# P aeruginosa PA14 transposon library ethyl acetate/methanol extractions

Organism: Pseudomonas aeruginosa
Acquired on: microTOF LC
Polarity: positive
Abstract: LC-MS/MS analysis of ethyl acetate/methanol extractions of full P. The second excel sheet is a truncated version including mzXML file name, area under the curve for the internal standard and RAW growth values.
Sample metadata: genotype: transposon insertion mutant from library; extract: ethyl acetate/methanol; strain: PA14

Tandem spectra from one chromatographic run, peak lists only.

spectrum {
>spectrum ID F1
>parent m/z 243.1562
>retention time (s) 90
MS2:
229.124 <100%>
188.073 <64%>
200.043 <36%>
208.774 <35%>
205.099 <35%>
197.130 <34%>
211.139 <31%>
88.024 <24%>
116.070 <21%>
171.114 <16%>
120.041 <15%>
198.961 <15%>
233.119 <14%>
191.038 <14%>
236.153 <13%>
138.053 <13%>
118.086 <13%>
234.954 <13%>
219.112 <12%>
198.135 <12%>
172.970 <12%>
235.110 <12%>
}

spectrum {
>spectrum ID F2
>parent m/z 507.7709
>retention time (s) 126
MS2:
217.119 <100%>
314.169 <78%>
181.100 <44%>
155.090 <42%>
474.215 <41%>
346.157 <37%>
363.177 <34%>
159.093 <32%>
213.127 <32%>
191.102 <28%>
345.171 <27%>
446.218 <26%>
265.117 <25%>
266.121 <24%>
208.101 <23%>
328.186 <22%>
362.189 <22%>
328.690 <21%>
237.109 <20%>
209.097 <19%>
231.121 <18%>
327.154 <16%>
}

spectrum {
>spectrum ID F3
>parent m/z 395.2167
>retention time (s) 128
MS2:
266.125 <100%>
110.072 <59%>
249.101 <58%>
217.117 <53%>
155.094 <53%>
267.127 <19%>
363.170 <18%>
70.066 <18%>
221.100 <18%>
181.096 <17%>
314.172 <16%>
345.167 <16%>
207.107 <13%>
245.107 <13%>
276.173 <13%>
248.109 <12%>
324.158 <10%>
322.177 <10%>
235.121 <10%>
168.092 <9%>
213.117 <9%>
327.156 <9%>
}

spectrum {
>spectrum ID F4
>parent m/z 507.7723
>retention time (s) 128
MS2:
314.171 <100%>
217.118 <78%>
266.125 <47%>
363.175 <37%>
474.213 <37%>
155.092 <26%>
296.155 <21%>
345.171 <18%>
70.066 <16%>
491.232 <16%>
473.225 <15%>
213.123 <15%>
346.148 <14%>
110.073 <14%>
209.092 <12%>
246.127 <11%>
328.184 <11%>
238.132 <11%>
249.094 <11%>
208.103 <10%>
191.090 <10%>
475.227 <10%>
}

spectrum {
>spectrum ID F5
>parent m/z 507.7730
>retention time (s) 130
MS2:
217.119 <100%>
314.170 <82%>
266.124 <41%>
363.178 <32%>
155.090 <28%>
110.072 <27%>
474.209 <25%>
70.065 <20%>
346.151 <20%>
345.161 <16%>
473.226 <16%>
191.083 <16%>
476.256 <15%>
235.121 <15%>
181.098 <15%>
208.109 <15%>
446.215 <15%>
249.096 <14%>
491.241 <13%>
199.113 <13%>
328.166 <12%>
213.126 <12%>
}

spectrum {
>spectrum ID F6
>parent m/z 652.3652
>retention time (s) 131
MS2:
314.172 <100%>
217.117 <31%>
339.204 <26%>
322.180 <24%>
315.183 <16%>
181.105 <15%>
208.108 <11%>
391.239 <10%>
634.352 <10%>
180.118 <9%>
296.162 <8%>
323.169 <8%>
195.113 <7%>
101.071 <6%>
358.173 <6%>
437.269 <6%>
308.220 <6%>
199.105 <6%>
226.113 <5%>
183.141 <5%>
185.101 <5%>
209.091 <5%>
}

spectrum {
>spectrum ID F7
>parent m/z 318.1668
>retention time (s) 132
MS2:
300.172 <100%>
120.081 <39%>
244.166 <33%>
227.120 <32%>
70.066 <27%>
217.134 <21%>
102.093 <19%>
301.173 <19%>
153.099 <18%>
125.074 <14%>
181.095 <14%>
135.092 <14%>
132.079 <12%>
84.083 <12%>
282.177 <12%>
281.123 <10%>
147.118 <10%>
163.078 <10%>
232.120 <10%>
130.063 <9%>
184.117 <9%>
136.077 <8%>
}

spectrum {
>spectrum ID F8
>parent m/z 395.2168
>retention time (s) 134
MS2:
266.126 <100%>
110.073 <91%>
249.098 <55%>
155.091 <50%>
217.121 <49%>
211.145 <40%>
329.146 <29%>
345.171 <26%>
208.111 <25%>
300.139 <24%>
70.066 <23%>
267.126 <21%>
183.148 <20%>
207.099 <19%>
221.103 <19%>
210.128 <19%>
238.122 <18%>
233.102 <17%>
346.164 <16%>
363.182 <16%>
296.175 <15%>
322.170 <15%>
}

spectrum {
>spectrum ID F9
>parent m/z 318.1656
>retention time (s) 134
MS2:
300.167 <100%>
301.170 <30%>
227.121 <28%>
244.165 <27%>
120.079 <21%>
255.118 <20%>
125.069 <18%>
228.115 <15%>
241.130 <14%>
84.078 <13%>
263.139 <13%>
203.116 <12%>
304.173 <12%>
147.115 <11%>
182.069 <9%>
70.064 <8%>
209.063 <8%>
226.819 <8%>
159.093 <8%>
187.122 <8%>
195.099 <8%>
222.130 <8%>
}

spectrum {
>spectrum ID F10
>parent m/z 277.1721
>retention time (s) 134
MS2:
211.146 <100%>
183.151 <59%>
227.099 <31%>
147.076 <30%>
86.094 <29%>
130.051 <27%>
70.067 <27%>
84.046 <23%>
115.085 <20%>
197.125 <17%>
244.134 <16%>
264.208 <15%>
169.132 <14%>
228.107 <11%>
151.116 <10%>
148.083 <10%>
195.129 <10%>
142.118 <9%>
109.051 <9%>
245.136 <9%>
153.140 <9%>
170.130 <9%>
}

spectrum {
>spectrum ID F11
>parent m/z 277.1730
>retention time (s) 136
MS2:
183.151 <100%>
211.144 <85%>
70.066 <78%>
244.129 <45%>
169.129 <45%>
147.077 <41%>
84.044 <39%>
86.097 <38%>
72.081 <23%>
130.051 <19%>
194.126 <19%>
227.104 <17%>
264.208 <17%>
100.074 <15%>
246.135 <13%>
115.092 <12%>
153.133 <11%>
197.130 <10%>
120.060 <9%>
127.089 <9%>
151.127 <9%>
142.118 <8%>
}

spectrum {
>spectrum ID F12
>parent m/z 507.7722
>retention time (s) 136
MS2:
217.118 <100%>
213.127 <71%>
314.169 <54%>
474.211 <40%>
346.156 <32%>
363.181 <31%>
266.126 <28%>
233.092 <23%>
191.086 <21%>
473.219 <19%>
181.092 <18%>
209.094 <17%>
492.257 <17%>
199.137 <17%>
235.114 <17%>
70.066 <16%>
237.119 <16%>
347.149 <16%>
364.182 <16%>
328.183 <15%>
475.215 <15%>
345.167 <15%>
}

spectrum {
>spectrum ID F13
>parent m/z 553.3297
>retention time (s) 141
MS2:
244.128 <100%>
230.114 <75%>
211.145 <52%>
245.121 <33%>
229.152 <27%>
183.152 <17%>
440.256 <16%>
147.078 <15%>
212.105 <14%>
343.195 <14%>
325.185 <11%>
86.096 <11%>
310.214 <10%>
239.145 <9%>
225.130 <8%>
309.156 <8%>
267.135 <7%>
518.110 <7%>
120.082 <7%>
169.134 <7%>
193.125 <7%>
284.085 <7%>
}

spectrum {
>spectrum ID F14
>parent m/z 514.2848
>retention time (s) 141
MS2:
229.156 <100%>
415.225 <77%>
155.080 <45%>
284.126 <43%>
256.134 <22%>
285.130 <20%>
286.133 <16%>
127.097 <14%>
230.153 <14%>
512.250 <14%>
86.097 <13%>
197.123 <13%>
364.680 <12%>
156.100 <12%>
318.153 <12%>
215.132 <12%>
242.081 <11%>
243.144 <11%>
213.119 <11%>
261.147 <11%>
302.124 <11%>
116.072 <10%>
}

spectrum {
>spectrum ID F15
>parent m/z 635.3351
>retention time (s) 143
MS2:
314.173 <100%>
341.181 <36%>
217.117 <27%>
244.135 <19%>
211.148 <17%>
315.175 <14%>
86.100 <13%>
213.122 <13%>
70.064 <12%>
218.128 <12%>
169.127 <11%>
322.164 <11%>
245.129 <11%>
342.178 <11%>
360.196 <10%>
361.191 <10%>
268.115 <10%>
166.082 <10%>
253.103 <9%>
328.162 <9%>
110.068 <9%>
419.213 <9%>
}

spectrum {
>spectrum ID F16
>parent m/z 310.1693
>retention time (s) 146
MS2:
244.166 <100%>
217.133 <63%>
147.114 <58%>
70.064 <26%>
120.077 <21%>
104.051 <19%>
300.168 <17%>
226.153 <16%>
218.136 <16%>
84.079 <15%>
130.083 <8%>
205.087 <7%>
199.108 <7%>
98.063 <6%>
227.124 <6%>
181.094 <6%>
114.055 <6%>
183.093 <6%>
270.049 <6%>
105.054 <5%>
115.092 <5%>
245.142 <5%>
}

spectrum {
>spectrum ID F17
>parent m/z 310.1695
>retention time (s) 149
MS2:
244.167 <100%>
217.132 <79%>
70.065 <51%>
120.080 <43%>
84.080 <31%>
147.111 <30%>
226.148 <19%>
300.166 <19%>
125.071 <17%>
130.088 <17%>
129.100 <14%>
153.104 <12%>
121.083 <10%>
245.157 <10%>
181.094 <8%>
218.143 <8%>
251.190 <8%>
209.134 <7%>
286.151 <7%>
104.047 <7%>
199.120 <7%>
207.043 <7%>
}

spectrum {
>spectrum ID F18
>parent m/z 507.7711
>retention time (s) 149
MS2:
213.123 <100%>
314.169 <64%>
217.114 <55%>
446.218 <45%>
474.220 <38%>
266.130 <37%>
110.070 <27%>
159.093 <27%>
363.183 <27%>
70.064 <22%>
315.161 <22%>
328.181 <22%>
237.119 <21%>
143.038 <21%>
229.156 <19%>
235.140 <19%>
345.156 <18%>
370.129 <18%>
191.081 <17%>
296.161 <17%>
491.229 <16%>
153.112 <16%>
}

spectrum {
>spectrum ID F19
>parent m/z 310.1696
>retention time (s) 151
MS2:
244.166 <100%>
217.134 <63%>
70.066 <46%>
147.113 <36%>
226.155 <36%>
120.080 <32%>
84.080 <24%>
104.053 <18%>
129.102 <17%>
300.174 <14%>
130.083 <13%>
218.125 <12%>
227.137 <12%>
181.100 <9%>
273.180 <7%>
86.047 <7%>
263.128 <7%>
165.098 <7%>
292.189 <7%>
153.097 <6%>
210.137 <6%>
245.154 <6%>
}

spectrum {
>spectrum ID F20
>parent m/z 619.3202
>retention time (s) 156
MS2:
244.167 <100%>
217.133 <40%>
376.171 <39%>
245.127 <31%>
120.082 <21%>
619.315 <19%>
201.098 <19%>
391.226 <19%>
511.198 <16%>
335.131 <16%>
297.156 <16%>
378.137 <15%>
475.192 <15%>
251.069 <14%>
260.066 <14%>
337.214 <14%>
508.578 <14%>
226.146 <14%>
499.249 <14%>
70.067 <13%>
258.148 <13%>
333.136 <13%>
}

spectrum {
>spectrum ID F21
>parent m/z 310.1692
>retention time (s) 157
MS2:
244.165 <100%>
147.115 <39%>
217.134 <32%>
104.053 <28%>
246.124 <18%>
70.066 <17%>
130.086 <17%>
84.083 <15%>
120.083 <15%>
203.055 <11%>
145.042 <10%>
153.104 <9%>
217.060 <9%>
204.064 <8%>
154.084 <8%>
106.049 <8%>
124.082 <8%>
135.094 <8%>
187.069 <8%>
209.132 <8%>
238.130 <8%>
170.090 <7%>
}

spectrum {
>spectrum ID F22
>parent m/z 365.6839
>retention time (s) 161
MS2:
244.169 <100%>
167.081 <36%>
147.116 <26%>
217.131 <19%>
122.060 <18%>
245.130 <17%>
84.079 <15%>
130.081 <11%>
195.078 <10%>
126.049 <10%>
166.057 <10%>
70.064 <9%>
84.933 <9%>
113.117 <9%>
148.114 <9%>
209.111 <9%>
120.082 <8%>
157.097 <8%>
285.138 <8%>
159.986 <7%>
227.116 <7%>
295.061 <7%>
}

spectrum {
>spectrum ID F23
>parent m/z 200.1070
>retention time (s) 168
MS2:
184.075 <100%>
200.108 <97%>
159.069 <64%>
172.074 <46%>
174.974 <32%>
156.968 <20%>
173.081 <20%>
185.084 <19%>
156.078 <13%>
169.077 <12%>
170.071 <11%>
155.074 <10%>
175.978 <9%>
168.084 <9%>
147.084 <8%>
158.065 <7%>
160.079 <7%>
163.057 <7%>
}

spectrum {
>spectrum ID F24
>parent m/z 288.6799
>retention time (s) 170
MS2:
110.072 <100%>
223.154 <63%>
178.134 <52%>
116.072 <40%>
70.066 <17%>
179.136 <14%>
224.158 <13%>
251.151 <12%>
71.071 <9%>
95.063 <9%>
111.082 <9%>
149.108 <7%>
210.090 <6%>
270.143 <6%>
212.146 <5%>
286.170 <5%>
233.140 <5%>
202.048 <4%>
284.117 <4%>
164.100 <4%>
170.056 <4%>
206.121 <4%>
}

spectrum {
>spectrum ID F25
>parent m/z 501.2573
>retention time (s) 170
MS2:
230.113 <100%>
337.226 <25%>
155.080 <25%>
231.113 <23%>
233.119 <22%>
408.185 <19%>
217.135 <17%>
318.134 <16%>
399.210 <16%>
301.180 <15%>
238.121 <15%>
229.097 <12%>
261.118 <12%>
330.153 <12%>
440.300 <12%>
195.078 <12%>
136.074 <11%>
183.150 <11%>
390.168 <11%>
239.135 <11%>
308.145 <11%>
240.168 <11%>
}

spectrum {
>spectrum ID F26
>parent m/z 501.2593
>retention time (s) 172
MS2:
230.115 <100%>
183.151 <36%>
213.087 <33%>
337.222 <32%>
155.084 <22%>
233.128 <20%>
338.227 <18%>
301.189 <18%>
217.136 <16%>
204.139 <14%>
302.148 <14%>
245.127 <13%>
261.125 <13%>
70.068 <11%>
120.082 <11%>
252.132 <10%>
136.074 <10%>
240.169 <9%>
229.109 <9%>
133.059 <9%>
246.130 <8%>
137.075 <7%>
}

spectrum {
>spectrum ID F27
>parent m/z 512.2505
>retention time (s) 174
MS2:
217.136 <100%>
233.135 <35%>
359.196 <32%>
120.085 <26%>
136.079 <24%>
245.129 <24%>
116.072 <18%>
224.148 <17%>
405.196 <16%>
119.050 <15%>
337.220 <13%>
430.709 <13%>
471.738 <13%>
261.124 <13%>
68.046 <12%>
256.126 <12%>
293.192 <12%>
370.153 <12%>
398.311 <12%>
309.152 <11%>
127.089 <11%>
140.148 <11%>
}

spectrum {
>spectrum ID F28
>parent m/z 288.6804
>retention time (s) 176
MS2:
110.073 <100%>
223.154 <67%>
178.134 <55%>
116.072 <34%>
70.065 <14%>
179.138 <14%>
224.154 <13%>
93.044 <12%>
251.149 <11%>
95.061 <10%>
107.059 <7%>
121.039 <6%>
112.087 <6%>
86.094 <6%>
181.116 <5%>
111.075 <5%>
152.065 <5%>
236.265 <5%>
154.115 <4%>
207.144 <4%>
183.146 <4%>
}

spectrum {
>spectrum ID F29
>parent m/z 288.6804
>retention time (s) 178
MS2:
110.072 <100%>
178.133 <45%>
223.155 <40%>
116.071 <28%>
70.064 <22%>
251.147 <13%>
95.061 <8%>
221.152 <6%>
270.181 <6%>
155.090 <6%>
252.158 <6%>
83.061 <5%>
161.100 <5%>
166.057 <4%>
179.139 <4%>
206.130 <4%>
117.076 <4%>
}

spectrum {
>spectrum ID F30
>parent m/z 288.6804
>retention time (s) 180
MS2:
110.073 <100%>
223.156 <74%>
178.134 <42%>
251.150 <31%>
70.065 <14%>
116.075 <12%>
95.060 <9%>
155.094 <6%>
111.077 <6%>
224.158 <5%>
252.140 <5%>
159.066 <4%>
166.103 <4%>
}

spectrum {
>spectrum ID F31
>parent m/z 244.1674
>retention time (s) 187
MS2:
244.168 <100%>
159.073 <39%>
172.074 <11%>
176.068 <8%>
185.082 <8%>
160.075 <7%>
158.057 <6%>
130.067 <5%>
84.048 <5%>
}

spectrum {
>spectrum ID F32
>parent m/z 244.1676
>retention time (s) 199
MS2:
159.066 <100%>
172.072 <43%>
184.071 <20%>
173.082 <14%>
185.078 <14%>
168.084 <12%>
166.065 <9%>
130.059 <8%>
242.151 <8%>
145.058 <8%>
144.046 <7%>
160.070 <7%>
132.081 <7%>
190.054 <7%>
68.015 <7%>
146.053 <7%>
}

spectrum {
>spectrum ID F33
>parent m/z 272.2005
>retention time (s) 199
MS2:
272.202 <100%>
185.087 <27%>
184.076 <24%>
159.063 <19%>
202.093 <11%>
172.078 <11%>
270.203 <10%>
173.079 <10%>
179.049 <10%>
256.164 <10%>
77.037 <9%>
117.063 <9%>
183.101 <9%>
105.974 <8%>
140.050 <8%>
107.085 <6%>
162.057 <6%>
186.089 <5%>
253.103 <5%>
}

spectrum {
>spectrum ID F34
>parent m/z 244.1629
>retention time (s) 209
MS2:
159.070 <100%>
172.078 <56%>
184.076 <32%>
175.062 <29%>
186.092 <25%>
160.071 <24%>
162.057 <21%>
212.102 <18%>
158.063 <16%>
242.157 <16%>
216.106 <12%>
154.068 <12%>
198.087 <12%>
145.050 <9%>
173.087 <8%>
210.093 <8%>
172.157 <7%>
176.077 <7%>
185.072 <7%>
188.090 <7%>
202.084 <7%>
177.051 <7%>
}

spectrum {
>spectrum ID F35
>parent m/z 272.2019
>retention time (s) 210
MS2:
272.203 <100%>
184.075 <41%>
159.070 <39%>
270.186 <23%>
172.071 <21%>
186.085 <16%>
185.079 <7%>
198.089 <6%>
234.065 <6%>
185.013 <6%>
187.080 <6%>
160.083 <5%>
144.046 <5%>
146.057 <5%>
221.067 <5%>
176.060 <5%>
130.059 <5%>
191.948 <5%>
199.104 <5%>
228.145 <4%>
161.084 <4%>
}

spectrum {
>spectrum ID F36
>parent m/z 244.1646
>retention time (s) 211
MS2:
159.068 <100%>
160.072 <25%>
172.078 <21%>
158.065 <13%>
184.084 <9%>
146.058 <8%>
153.065 <7%>
185.083 <7%>
186.112 <7%>
242.160 <7%>
145.058 <6%>
168.084 <6%>
153.941 <6%>
175.060 <6%>
183.072 <6%>
154.068 <6%>
197.081 <5%>
194.891 <5%>
208.081 <5%>
162.049 <5%>
170.090 <5%>
202.084 <5%>
}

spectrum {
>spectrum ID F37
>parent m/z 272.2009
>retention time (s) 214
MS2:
272.201 <100%>
159.069 <40%>
270.187 <38%>
172.076 <18%>
184.073 <18%>
173.080 <17%>
160.073 <9%>
185.084 <7%>
136.051 <4%>
130.060 <4%>
200.114 <4%>
198.090 <4%>
110.074 <4%>
118.058 <3%>
181.103 <3%>
207.135 <3%>
161.077 <3%>
174.088 <3%>
202.102 <3%>
131.072 <3%>
204.119 <3%>
168.084 <2%>
}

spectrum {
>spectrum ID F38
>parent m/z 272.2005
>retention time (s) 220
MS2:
272.199 <100%>
159.068 <54%>
270.184 <44%>
172.075 <40%>
184.075 <24%>
185.083 <18%>
186.086 <9%>
198.089 <7%>
160.070 <6%>
168.082 <6%>
173.076 <6%>
146.060 <4%>
176.068 <4%>
188.090 <4%>
233.140 <3%>
256.725 <3%>
174.086 <3%>
264.079 <3%>
199.014 <3%>
199.086 <3%>
175.071 <2%>
}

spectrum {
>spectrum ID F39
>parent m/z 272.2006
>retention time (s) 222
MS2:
272.202 <100%>
159.067 <74%>
270.185 <74%>
184.074 <56%>
185.084 <31%>
172.072 <25%>
160.070 <15%>
186.088 <9%>
158.050 <7%>
198.089 <4%>
145.057 <4%>
173.090 <4%>
245.035 <4%>
267.102 <4%>
175.088 <4%>
176.076 <4%>
253.052 <4%>
130.059 <3%>
204.073 <3%>
}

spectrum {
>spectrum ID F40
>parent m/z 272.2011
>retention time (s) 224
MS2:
272.201 <100%>
159.069 <27%>
184.076 <18%>
270.186 <16%>
160.069 <10%>
185.083 <8%>
172.074 <7%>
186.091 <4%>
162.057 <3%>
161.080 <3%>
230.936 <3%>
169.077 <2%>
187.095 <2%>
205.158 <2%>
166.065 <2%>
213.075 <2%>
214.128 <2%>
131.064 <2%>
154.060 <2%>
242.111 <2%>
175.063 <2%>
199.096 <2%>
}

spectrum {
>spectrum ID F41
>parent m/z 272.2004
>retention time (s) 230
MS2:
272.199 <100%>
270.185 <50%>
159.067 <42%>
172.074 <40%>
184.077 <26%>
185.081 <13%>
186.091 <13%>
173.079 <5%>
130.069 <5%>
169.088 <4%>
198.096 <3%>
158.051 <3%>
168.081 <3%>
177.059 <3%>
147.068 <3%>
161.060 <3%>
175.063 <3%>
197.077 <3%>
144.084 <2%>
200.109 <2%>
212.118 <2%>
}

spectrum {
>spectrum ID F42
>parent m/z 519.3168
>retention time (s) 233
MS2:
260.164 <100%>
259.154 <11%>
421.695 <11%>
186.094 <7%>
258.156 <7%>
211.145 <7%>
117.982 <6%>
233.131 <6%>
261.161 <6%>
485.262 <5%>
128.986 <5%>
159.068 <5%>
261.775 <5%>
274.181 <4%>
}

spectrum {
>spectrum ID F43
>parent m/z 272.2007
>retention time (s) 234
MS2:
272.201 <100%>
159.069 <43%>
270.186 <37%>
184.077 <16%>
172.075 <16%>
173.082 <6%>
186.088 <6%>
185.084 <4%>
160.072 <4%>
198.093 <4%>
175.065 <3%>
158.057 <3%>
149.864 <2%>
}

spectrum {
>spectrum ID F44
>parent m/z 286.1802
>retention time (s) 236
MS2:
286.178 <100%>
159.068 <78%>
172.073 <62%>
198.089 <53%>
175.062 <51%>
184.075 <50%>
160.074 <39%>
270.181 <31%>
146.062 <25%>
162.059 <20%>
130.067 <20%>
212.112 <15%>
158.060 <14%>
268.166 <14%>
188.073 <13%>
183.072 <12%>
199.096 <12%>
176.065 <12%>
186.066 <9%>
202.109 <9%>
132.044 <9%>
163.059 <9%>
}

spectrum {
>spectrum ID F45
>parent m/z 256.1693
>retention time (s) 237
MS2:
198.090 <100%>
184.073 <44%>
186.058 <43%>
172.076 <35%>
159.073 <29%>
183.069 <28%>
212.107 <25%>
146.057 <23%>
160.083 <20%>
200.075 <15%>
256.168 <15%>
197.077 <14%>
175.066 <12%>
185.084 <12%>
158.062 <11%>
176.066 <11%>
199.100 <10%>
99.075 <10%>
144.038 <9%>
192.063 <9%>
240.139 <9%>
130.037 <9%>
}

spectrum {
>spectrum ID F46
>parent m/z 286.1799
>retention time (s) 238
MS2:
286.182 <100%>
198.093 <35%>
184.074 <22%>
159.068 <22%>
175.058 <20%>
158.063 <20%>
162.053 <17%>
172.079 <16%>
186.063 <16%>
185.080 <14%>
177.068 <11%>
270.181 <11%>
174.056 <10%>
156.089 <9%>
200.071 <9%>
199.101 <8%>
160.085 <8%>
171.072 <7%>
188.071 <7%>
240.131 <7%>
176.072 <6%>
183.080 <6%>
}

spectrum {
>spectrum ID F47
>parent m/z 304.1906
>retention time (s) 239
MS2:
286.181 <100%>
159.069 <44%>
287.181 <33%>
184.075 <31%>
304.191 <21%>
198.093 <17%>
173.078 <11%>
175.058 <10%>
185.087 <9%>
268.156 <9%>
257.175 <8%>
146.061 <8%>
215.090 <8%>
158.065 <8%>
240.141 <7%>
160.075 <7%>
172.078 <7%>
207.952 <7%>
216.101 <7%>
216.185 <7%>
176.068 <7%>
183.063 <7%>
}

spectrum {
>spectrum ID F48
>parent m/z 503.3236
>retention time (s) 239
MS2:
244.168 <100%>
260.166 <26%>
245.172 <24%>
258.153 <5%>
261.174 <5%>
242.156 <4%>
267.155 <4%>
}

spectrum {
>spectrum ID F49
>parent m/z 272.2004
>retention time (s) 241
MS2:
272.201 <100%>
270.186 <56%>
159.070 <38%>
184.074 <28%>
172.077 <19%>
185.082 <17%>
186.089 <8%>
173.084 <6%>
160.068 <5%>
158.059 <4%>
198.088 <4%>
175.067 <3%>
169.085 <3%>
183.068 <2%>
}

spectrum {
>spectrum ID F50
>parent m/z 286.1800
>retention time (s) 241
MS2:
286.179 <100%>
159.069 <78%>
184.076 <39%>
175.064 <35%>
198.096 <27%>
186.078 <19%>
162.059 <18%>
172.076 <16%>
160.078 <15%>
145.050 <14%>
158.061 <12%>
284.200 <12%>
132.044 <11%>
188.070 <10%>
201.079 <9%>
84.048 <9%>
131.072 <8%>
195.978 <8%>
176.072 <7%>
185.090 <7%>
183.078 <7%>
202.102 <7%>
}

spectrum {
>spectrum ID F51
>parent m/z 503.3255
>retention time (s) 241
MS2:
244.169 <100%>
260.162 <60%>
261.166 <19%>
383.129 <13%>
354.250 <9%>
159.060 <9%>
209.924 <9%>
245.161 <9%>
396.367 <9%>
171.142 <8%>
153.128 <8%>
337.408 <8%>
242.151 <7%>
409.154 <7%>
342.284 <7%>
278.100 <7%>
70.069 <5%>
246.160 <5%>
248.108 <5%>
}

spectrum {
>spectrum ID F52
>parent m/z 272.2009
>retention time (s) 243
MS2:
272.201 <100%>
270.186 <42%>
159.068 <39%>
184.077 <21%>
172.077 <18%>
185.081 <13%>
160.072 <5%>
186.091 <5%>
173.081 <3%>
168.080 <3%>
175.066 <2%>
162.057 <2%>
212.103 <2%>
}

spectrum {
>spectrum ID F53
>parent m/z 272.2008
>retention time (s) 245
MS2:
272.202 <100%>
270.185 <44%>
159.068 <38%>
184.075 <22%>
172.078 <11%>
185.082 <9%>
186.091 <7%>
160.073 <5%>
175.061 <4%>
168.080 <4%>
173.082 <3%>
198.090 <2%>
}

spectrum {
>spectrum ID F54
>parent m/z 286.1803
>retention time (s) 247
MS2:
286.180 <100%>
159.069 <53%>
172.075 <51%>
198.090 <49%>
162.057 <29%>
186.059 <28%>
174.055 <26%>
212.105 <25%>
184.076 <23%>
284.195 <23%>
175.062 <22%>
199.099 <21%>
200.112 <21%>
188.071 <20%>
146.060 <17%>
202.083 <15%>
185.080 <14%>
144.047 <13%>
268.164 <12%>
132.046 <11%>
176.074 <10%>
183.068 <10%>
}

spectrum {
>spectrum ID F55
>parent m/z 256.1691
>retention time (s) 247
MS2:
186.058 <100%>
172.074 <99%>
159.066 <92%>
175.060 <61%>
184.074 <57%>
158.065 <34%>
145.058 <32%>
173.084 <31%>
185.085 <23%>
146.057 <22%>
162.049 <21%>
104.047 <20%>
217.067 <18%>
160.079 <17%>
188.068 <17%>
198.925 <16%>
145.980 <16%>
200.041 <16%>
168.084 <13%>
252.951 <13%>
200.104 <13%>
190.089 <12%>
}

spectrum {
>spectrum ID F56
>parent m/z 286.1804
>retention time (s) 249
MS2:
286.179 <100%>
159.069 <48%>
184.076 <29%>
172.077 <25%>
198.091 <22%>
158.060 <20%>
175.061 <19%>
162.056 <18%>
185.079 <15%>
284.195 <13%>
183.069 <11%>
200.103 <11%>
188.068 <10%>
173.081 <10%>
199.095 <10%>
212.107 <10%>
174.055 <9%>
186.078 <9%>
226.125 <8%>
176.066 <8%>
240.141 <7%>
146.062 <7%>
}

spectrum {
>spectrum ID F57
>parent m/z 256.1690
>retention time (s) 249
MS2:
159.071 <100%>
186.058 <86%>
172.074 <62%>
175.060 <49%>
184.075 <41%>
200.072 <36%>
256.166 <32%>
185.076 <28%>
198.093 <22%>
158.057 <21%>
147.066 <19%>
252.951 <17%>
144.038 <13%>
173.079 <13%>
154.076 <12%>
116.044 <11%>
160.067 <10%>
93.066 <9%>
145.050 <9%>
201.106 <8%>
199.105 <8%>
133.086 <7%>
}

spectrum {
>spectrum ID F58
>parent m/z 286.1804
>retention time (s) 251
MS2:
286.180 <100%>
159.067 <48%>
198.093 <43%>
184.076 <42%>
175.062 <31%>
172.077 <29%>
158.059 <28%>
183.070 <22%>
199.097 <17%>
162.052 <15%>
185.082 <13%>
160.074 <13%>
284.198 <10%>
174.057 <10%>
173.080 <10%>
186.063 <8%>
212.108 <8%>
146.060 <7%>
213.113 <6%>
176.066 <6%>
132.047 <6%>
200.084 <5%>
}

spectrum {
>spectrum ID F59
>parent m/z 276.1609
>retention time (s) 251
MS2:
274.180 <100%>
175.061 <61%>
159.066 <34%>
273.204 <27%>
276.164 <18%>
172.078 <11%>
188.068 <10%>
160.064 <10%>
146.062 <8%>
158.065 <7%>
162.057 <6%>
257.145 <6%>
144.071 <5%>
176.064 <5%>
186.086 <5%>
253.956 <5%>
147.068 <5%>
173.083 <5%>
}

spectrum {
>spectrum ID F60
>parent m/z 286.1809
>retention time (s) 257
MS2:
286.181 <100%>
159.068 <96%>
198.092 <70%>
184.075 <52%>
175.063 <41%>
172.076 <37%>
158.061 <21%>
162.053 <20%>
199.098 <19%>
284.199 <16%>
185.083 <16%>
212.108 <16%>
160.072 <16%>
183.069 <15%>
188.071 <15%>
174.055 <12%>
186.081 <12%>
146.060 <11%>
156.084 <10%>
176.073 <10%>
226.123 <9%>
171.069 <8%>
}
